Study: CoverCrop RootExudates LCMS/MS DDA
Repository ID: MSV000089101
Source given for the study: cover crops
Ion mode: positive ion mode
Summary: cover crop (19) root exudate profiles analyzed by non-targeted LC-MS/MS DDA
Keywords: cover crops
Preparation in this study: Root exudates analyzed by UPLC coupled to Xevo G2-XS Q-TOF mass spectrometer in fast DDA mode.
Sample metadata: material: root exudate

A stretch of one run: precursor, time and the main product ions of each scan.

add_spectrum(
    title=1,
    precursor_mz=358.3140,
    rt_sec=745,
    peak_list={
    80.946: 28,
    80.952: 23,
    116.056: 24,
    121.064: 26,
    178.127: 21,
    187.010: 20,
    189.079: 20,
    191.024: 31,
    201.116: 20,
    205.078: 24,
    213.086: 41,
    215.083: 20,
    217.100: 20,
    231.067: 44,
    238.060: 20,
    272.241: 32,
    273.108: 47,
    317.174: 24,
    341.171: 21,
    341.227: 24,
    342.234: 22,
    358.311: 100
}
)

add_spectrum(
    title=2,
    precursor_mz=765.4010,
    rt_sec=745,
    peak_list={
    177.124: 2,
    210.151: 1,
    245.229: 1,
    351.239: 2,
    387.089: 1,
    405.783: 3,
    422.255: 2,
    493.368: 3,
    504.743: 1,
    513.382: 1,
    524.898: 1,
    594.636: 2,
    598.332: 2,
    598.354: 3,
    635.165: 1,
    645.476: 1,
    680.389: 2,
    687.675: 1,
    696.361: 1,
    697.390: 1,
    749.028: 2,
    765.399: 100
}
)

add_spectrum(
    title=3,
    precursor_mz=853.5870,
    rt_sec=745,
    peak_list={
    159.178: 31,
    215.170: 23,
    287.127: 21,
    325.057: 20,
    333.183: 26,
    355.086: 19,
    396.288: 21,
    430.110: 25,
    495.347: 25,
    552.777: 25,
    584.383: 100,
    599.027: 22,
    630.407: 23,
    651.026: 26,
    719.359: 22,
    745.795: 20,
    777.496: 26,
    801.381: 55,
    811.473: 23,
    830.750: 20,
    834.613: 20,
    844.591: 27
}
)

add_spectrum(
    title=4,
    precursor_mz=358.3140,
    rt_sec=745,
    peak_list={
    71.049: 13,
    103.987: 16,
    109.103: 26,
    117.055: 23,
    135.045: 14,
    141.020: 26,
    158.098: 14,
    161.023: 12,
    175.071: 12,
    189.073: 14,
    211.040: 16,
    223.171: 15,
    249.084: 13,
    257.119: 13,
    258.112: 13,
    272.247: 11,
    302.175: 14,
    313.202: 11,
    329.297: 13,
    340.297: 22,
    341.283: 13,
    358.310: 100
}
)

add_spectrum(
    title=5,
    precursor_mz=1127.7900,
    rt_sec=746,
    peak_list={
    171.103: 58,
    337.229: 67,
    634.088: 58,
    902.869: 85,
    1002.057: 100,
    1013.542: 64,
    1024.792: 55,
    1089.004: 61,
    1106.130: 67
}
)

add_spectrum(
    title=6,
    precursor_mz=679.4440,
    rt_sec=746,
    peak_list={
    117.089: 2,
    184.069: 10,
    223.043: 4,
    233.180: 5,
    289.097: 2,
    302.156: 3,
    308.137: 5,
    322.203: 3,
    351.232: 4,
    377.283: 3,
    401.158: 2,
    436.684: 3,
    441.239: 2,
    472.235: 4,
    546.268: 3,
    598.439: 3,
    620.496: 3,
    628.401: 2,
    633.517: 5,
    638.402: 3,
    673.390: 3,
    679.447: 100
}
)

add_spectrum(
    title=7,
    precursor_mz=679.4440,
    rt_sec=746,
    peak_list={
    112.069: 40,
    115.073: 31,
    115.079: 51,
    123.084: 63,
    133.098: 36,
    173.119: 39,
    335.245: 40,
    383.239: 30,
    413.994: 37,
    472.661: 57,
    491.761: 43,
    507.323: 43,
    521.254: 100,
    534.024: 37,
    542.788: 34,
    567.266: 31,
    595.343: 30,
    598.991: 46,
    620.260: 33,
    621.326: 57,
    630.938: 34,
    651.897: 30
}
)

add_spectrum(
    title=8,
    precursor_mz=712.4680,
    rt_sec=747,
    peak_list={
    87.048: 38,
    117.092: 84,
    164.005: 93,
    183.115: 55,
    227.031: 61,
    259.118: 34,
    278.171: 36,
    521.321: 35,
    557.375: 61,
    571.489: 72,
    572.404: 100,
    572.477: 60,
    627.451: 40,
    628.950: 45,
    636.111: 34,
    644.302: 40,
    669.461: 47,
    674.080: 57,
    680.921: 35,
    685.442: 40,
    688.112: 44,
    712.457: 99
}
)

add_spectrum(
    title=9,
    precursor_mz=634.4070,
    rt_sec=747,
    peak_list={
    186.126: 100,
    191.004: 55,
    229.123: 62,
    279.084: 45,
    360.956: 41,
    386.255: 53,
    399.140: 51,
    420.036: 53,
    459.025: 51,
    470.982: 49,
    487.381: 51,
    503.886: 45,
    510.333: 100,
    518.826: 53,
    542.392: 45,
    544.427: 43,
    587.051: 79,
    587.447: 89,
    594.333: 100,
    616.412: 72,
    620.426: 47,
    631.397: 51
}
)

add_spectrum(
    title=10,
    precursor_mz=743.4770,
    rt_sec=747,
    peak_list={
    166.105: 4,
    175.137: 4,
    177.136: 5,
    194.997: 3,
    203.069: 4,
    203.105: 3,
    231.157: 3,
    264.163: 3,
    311.299: 4,
    416.336: 8,
    459.020: 7,
    518.283: 4,
    545.342: 4,
    568.275: 4,
    571.579: 3,
    573.127: 7,
    629.407: 4,
    642.232: 3,
    663.462: 6,
    684.448: 5,
    685.989: 6,
    743.488: 100
}
)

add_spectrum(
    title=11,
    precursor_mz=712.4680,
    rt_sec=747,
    peak_list={
    89.062: 35,
    100.111: 15,
    145.100: 28,
    164.010: 100,
    217.152: 21,
    222.171: 32,
    250.150: 17,
    255.236: 19,
    312.185: 15,
    356.300: 40,
    415.259: 15,
    418.158: 15,
    432.217: 17,
    482.801: 19,
    549.449: 15,
    588.447: 19,
    589.500: 18,
    598.872: 18,
    669.439: 76,
    670.451: 34,
    693.678: 21,
    702.953: 23
}
)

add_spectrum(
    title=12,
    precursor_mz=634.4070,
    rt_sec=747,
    peak_list={
    85.102: 44,
    139.040: 42,
    185.084: 39,
    219.054: 79,
    234.111: 42,
    263.216: 35,
    318.139: 100,
    321.234: 49,
    362.929: 63,
    401.290: 37,
    418.151: 40,
    445.939: 37,
    475.342: 40,
    491.434: 89,
    509.155: 37,
    520.445: 56,
    550.229: 47,
    575.471: 37,
    586.679: 39,
    587.552: 75,
    607.347: 88,
    631.048: 39
}
)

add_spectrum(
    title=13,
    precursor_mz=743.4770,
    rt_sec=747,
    peak_list={
    122.063: 3,
    245.147: 3,
    318.190: 4,
    402.119: 5,
    404.275: 4,
    456.306: 4,
    462.298: 4,
    472.253: 4,
    500.292: 3,
    552.447: 5,
    559.145: 4,
    633.305: 10,
    674.020: 7,
    685.475: 4,
    697.469: 4,
    702.001: 8,
    707.246: 4,
    707.492: 7,
    715.456: 8,
    716.464: 10,
    726.553: 4,
    743.478: 100
}
)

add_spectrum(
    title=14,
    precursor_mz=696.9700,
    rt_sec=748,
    peak_list={
    117.091: 28,
    133.093: 26,
    156.043: 25,
    175.132: 20,
    179.116: 15,
    208.141: 15,
    253.161: 15,
    311.290: 100,
    311.305: 95,
    312.300: 99,
    313.298: 11,
    331.253: 13,
    352.008: 26,
    361.219: 11,
    406.078: 11,
    413.888: 11,
    417.250: 18,
    480.113: 11,
    483.307: 11,
    487.337: 16,
    642.400: 12,
    688.429: 31
}
)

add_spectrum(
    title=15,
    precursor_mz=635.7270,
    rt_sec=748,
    peak_list={
    177.016: 7,
    211.042: 7,
    282.120: 14,
    323.267: 7,
    343.740: 8,
    349.253: 8,
    351.273: 8,
    358.194: 8,
    359.348: 10,
    370.270: 8,
    375.306: 13,
    380.203: 17,
    447.367: 10,
    560.296: 9,
    563.371: 12,
    567.367: 13,
    589.037: 10,
    592.368: 16,
    596.443: 9,
    607.364: 7,
    618.388: 8,
    635.729: 100
}
)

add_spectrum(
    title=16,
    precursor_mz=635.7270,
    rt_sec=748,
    peak_list={
    133.092: 44,
    149.126: 67,
    168.950: 58,
    229.158: 42,
    250.167: 45,
    259.144: 55,
    298.697: 100,
    334.107: 45,
    359.292: 45,
    369.191: 44,
    415.729: 47,
    423.962: 44,
    491.338: 51,
    514.185: 45,
    525.018: 55,
    526.634: 45,
    541.354: 53,
    575.897: 45,
    581.321: 44,
    607.785: 82,
    619.425: 51,
    623.471: 55
}
)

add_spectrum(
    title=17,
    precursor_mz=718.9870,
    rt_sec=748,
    peak_list={
    89.064: 62,
    115.080: 50,
    117.093: 40,
    131.060: 37,
    175.135: 36,
    186.111: 39,
    186.127: 100,
    215.122: 38,
    233.178: 32,
    236.148: 37,
    272.228: 39,
    429.297: 33,
    505.333: 39,
    537.100: 33,
    561.371: 33,
    633.318: 58,
    649.419: 51,
    668.081: 38,
    674.421: 37,
    678.906: 76,
    685.460: 92,
    691.942: 37
}
)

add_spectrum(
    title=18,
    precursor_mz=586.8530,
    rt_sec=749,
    peak_list={
    69.048: 40,
    107.964: 21,
    140.966: 21,
    182.148: 22,
    225.132: 34,
    246.947: 23,
    255.163: 22,
    262.975: 22,
    295.225: 33,
    301.172: 24,
    309.173: 25,
    405.812: 51,
    406.759: 23,
    429.382: 23,
    456.684: 22,
    457.788: 42,
    458.229: 48,
    469.486: 100,
    491.994: 32,
    499.298: 24,
    543.494: 22,
    556.023: 34
}
)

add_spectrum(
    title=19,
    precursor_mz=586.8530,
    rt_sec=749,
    peak_list={
    140.065: 20,
    145.113: 100,
    200.140: 32,
    208.921: 41,
    212.121: 32,
    259.114: 30,
    279.222: 21,
    305.144: 19,
    352.344: 26,
    409.294: 20,
    417.273: 29,
    422.918: 19,
    451.468: 19,
    451.733: 18,
    488.376: 23,
    555.959: 23,
    573.364: 85,
    580.677: 23
}
)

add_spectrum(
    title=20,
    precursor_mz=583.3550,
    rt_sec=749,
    peak_list={
    133.086: 18,
    135.083: 16,
    192.105: 16,
    197.083: 14,
    231.063: 18,
    273.050: 14,
    290.181: 34,
    309.181: 21,
    327.722: 22,
    335.188: 14,
    371.234: 14,
    386.262: 22,
    389.015: 14,
    435.241: 15,
    447.307: 14,
    460.206: 40,
    483.150: 18,
    517.007: 34,
    525.323: 22,
    537.398: 26,
    542.271: 17,
    583.349: 100
}
)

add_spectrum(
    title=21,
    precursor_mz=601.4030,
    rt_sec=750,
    peak_list={
    115.080: 27,
    117.094: 53,
    129.070: 17,
    157.097: 24,
    217.097: 33,
    233.184: 28,
    313.153: 29,
    314.215: 30,
    332.206: 38,
    379.238: 23,
    389.246: 42,
    390.253: 35,
    396.007: 18,
    445.282: 28,
    447.302: 100,
    501.236: 19,
    505.333: 34,
    506.333: 20,
    568.159: 16,
    573.423: 23,
    588.375: 19,
    589.696: 18
}
)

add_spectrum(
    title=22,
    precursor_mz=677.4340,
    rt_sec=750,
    peak_list={
    144.080: 3,
    171.120: 3,
    211.044: 2,
    218.202: 5,
    289.163: 2,
    385.199: 2,
    507.106: 2,
    563.375: 3,
    593.383: 2,
    595.566: 3,
    604.429: 2,
    615.428: 2,
    618.539: 3,
    630.349: 2,
    641.431: 2,
    641.927: 3,
    645.515: 2,
    649.935: 2,
    659.472: 2,
    661.404: 2,
    661.457: 2,
    677.443: 100
}
)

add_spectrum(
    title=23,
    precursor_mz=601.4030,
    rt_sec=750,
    peak_list={
    116.085: 33,
    157.113: 48,
    186.123: 30,
    264.154: 31,
    267.275: 19,
    278.895: 18,
    302.121: 18,
    331.215: 37,
    331.225: 27,
    376.093: 19,
    387.265: 39,
    389.242: 100,
    389.259: 82,
    390.252: 24,
    435.166: 52,
    443.808: 21,
    447.329: 35,
    456.201: 19,
    475.239: 25,
    505.321: 33,
    505.342: 97,
    563.367: 18
}
)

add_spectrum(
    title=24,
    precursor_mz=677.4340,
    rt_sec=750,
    peak_list={
    101.088: 47,
    177.120: 100,
    186.957: 39,
    265.105: 52,
    311.303: 64,
    340.170: 33,
    373.229: 42,
    388.791: 36,
    389.305: 56,
    399.279: 39,
    439.931: 55,
    471.226: 35,
    476.172: 32,
    489.083: 32,
    507.308: 32,
    525.656: 55,
    537.494: 32,
    555.093: 70,
    574.702: 62,
    600.256: 42,
    641.451: 59,
    660.406: 33
}
)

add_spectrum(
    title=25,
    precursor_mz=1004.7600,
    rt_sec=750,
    peak_list={
    81.072: 5,
    115.068: 4,
    115.076: 4,
    115.080: 9,
    117.097: 5,
    157.114: 5,
    157.127: 17,
    159.136: 4,
    159.142: 6,
    215.165: 4,
    273.205: 8,
    581.442: 4,
    594.282: 4,
    622.458: 5,
    644.470: 6,
    784.522: 6,
    805.159: 6,
    821.999: 5,
    947.656: 5,
    985.668: 4,
    987.703: 6,
    1004.758: 100
}
)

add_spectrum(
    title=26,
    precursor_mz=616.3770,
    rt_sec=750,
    peak_list={
    89.060: 41,
    133.090: 75,
    135.095: 66,
    213.051: 61,
    220.121: 76,
    313.195: 69,
    323.047: 39,
    327.040: 41,
    334.233: 39,
    339.248: 39,
    348.979: 59,
    363.162: 100,
    393.207: 53,
    422.181: 42,
    452.044: 66,
    491.269: 51,
    494.378: 42,
    503.273: 54,
    532.688: 42,
    558.268: 37,
    576.253: 76,
    598.059: 47
}
)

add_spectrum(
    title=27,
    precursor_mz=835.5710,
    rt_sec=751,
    peak_list={
    159.107: 8,
    276.761: 7,
    279.189: 3,
    310.036: 6,
    356.081: 7,
    363.241: 5,
    407.324: 4,
    414.268: 4,
    431.084: 7,
    442.346: 5,
    496.350: 4,
    549.487: 3,
    568.344: 5,
    631.296: 4,
    680.602: 4,
    700.370: 4,
    706.885: 4,
    731.331: 4,
    772.999: 4,
    800.434: 4,
    803.037: 4,
    835.583: 100
}
)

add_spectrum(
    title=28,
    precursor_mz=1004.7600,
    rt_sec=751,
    peak_list={
    117.089: 10,
    117.095: 8,
    133.092: 8,
    158.122: 7,
    176.150: 4,
    215.168: 9,
    291.217: 3,
    331.222: 7,
    331.249: 6,
    369.091: 4,
    483.348: 3,
    494.962: 4,
    711.538: 6,
    729.175: 4,
    735.464: 4,
    751.497: 4,
    861.420: 4,
    867.455: 4,
    921.565: 6,
    971.622: 4,
    987.597: 4,
    1004.749: 100
}
)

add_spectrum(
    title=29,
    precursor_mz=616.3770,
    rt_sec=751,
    peak_list={
    89.062: 54,
    149.026: 37,
    177.108: 35,
    199.073: 53,
    260.128: 39,
    260.174: 72,
    262.919: 40,
    307.177: 35,
    332.100: 39,
    374.281: 63,
    415.072: 44,
    426.068: 39,
    440.711: 53,
    501.341: 70,
    551.724: 51,
    556.209: 37,
    558.400: 100,
    559.389: 40,
    575.237: 37,
    589.397: 88,
    603.903: 46,
    605.195: 72
}
)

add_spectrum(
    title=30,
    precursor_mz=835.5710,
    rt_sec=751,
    peak_list={
    175.001: 4,
    175.033: 4,
    203.164: 5,
    279.193: 6,
    283.042: 4,
    291.223: 5,
    294.097: 7,
    355.072: 4,
    356.080: 6,
    384.958: 4,
    418.048: 4,
    483.325: 4,
    656.949: 7,
    686.460: 5,
    710.803: 4,
    726.422: 4,
    768.352: 5,
    791.504: 4,
    803.024: 6,
    819.597: 5,
    828.441: 6,
    835.578: 100
}
)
